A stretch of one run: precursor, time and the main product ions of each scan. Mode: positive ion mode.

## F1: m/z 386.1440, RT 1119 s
239.018 6
251.074 8
266.098 57
267.082 100
268.068 17
285.065 18
286.093 4
356.105 7
357.191 3
359.191 2
368.130 9
369.085 4

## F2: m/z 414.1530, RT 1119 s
300.119 2
338.281 2
339.236 4
367.326 4
368.109 100
369.126 28
370.163 10
371.216 4
385.188 12
386.199 11
395.196 14
396.194 9
397.136 3

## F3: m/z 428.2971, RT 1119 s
158.036 5
317.298 5
328.239 4
335.266 100
336.209 9
353.248 32
354.168 3
358.220 5
410.281 67
411.209 4

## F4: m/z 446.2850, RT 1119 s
328.170 4
335.245 18
371.306 5
401.115 2
410.252 100
411.346 3
419.246 4
427.403 5
428.257 98
429.181 6
430.051 3

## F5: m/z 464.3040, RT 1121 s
335.281 4
371.269 7
372.354 2
410.287 46
411.291 4
428.272 100
429.263 10
445.306 3
446.273 65
447.333 4

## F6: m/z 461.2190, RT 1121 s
295.954 14
313.071 10
346.101 33
347.078 24
374.345 9
375.108 46
376.142 11
387.241 21
400.969 10
415.214 15
416.170 19
417.285 32
418.275 14
425.303 22
433.348 66
434.208 52
443.275 100
444.172 66

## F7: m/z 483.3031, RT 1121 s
175.155 85
233.193 100
251.181 21
291.198 72
309.206 47
349.295 16
351.032 5
367.227 19
407.251 9
425.236 42
436.300 10
437.234 7
438.240 5
439.046 5
454.250 22
455.235 11
464.177 17
465.157 23

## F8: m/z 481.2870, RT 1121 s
307.122 16
308.077 16
350.009 11
351.139 11
365.064 11
367.075 20
368.031 14
408.063 16
418.109 14
435.241 42
436.199 38
446.201 10
452.309 28
453.259 72
454.217 46
462.181 41
463.261 100
464.272 88

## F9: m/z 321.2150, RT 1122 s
175.079 5
195.187 5
209.143 8
217.113 10
235.196 41
237.122 5
261.151 5
274.088 7
275.201 14
276.215 5
277.177 10
279.180 6
285.253 15
292.181 8
293.176 34
294.192 21
303.216 100
304.204 13

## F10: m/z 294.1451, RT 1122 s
148.184 4
169.126 22
176.103 4
181.056 8
209.093 100
210.130 10
223.122 9
227.050 16
237.094 8
238.045 4
250.116 4
251.183 4
265.137 13
266.051 8
267.139 7
275.154 6
276.161 9
277.078 15

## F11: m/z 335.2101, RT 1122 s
209.126 2
223.126 3
227.194 3
235.204 13
253.162 13
261.250 3
265.105 2
279.252 5
291.218 4
307.179 5
317.230 100
318.146 6

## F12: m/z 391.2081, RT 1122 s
249.082 20
261.070 81
262.076 34
263.086 50
289.061 23
291.053 58
320.319 20
344.078 53
345.152 49
346.118 78
347.136 30
348.174 20
362.152 68
363.199 60
364.145 79
372.209 50
373.239 100
374.218 90

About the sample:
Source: Trichophyton erinacei
Acquired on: Orbitrap Fusion
Sample: strain: IMI 101051; medium: Sabouraud dextrose broth; extract: HP-20 resin, acetone eluate; material: culture broth extract
Dataset: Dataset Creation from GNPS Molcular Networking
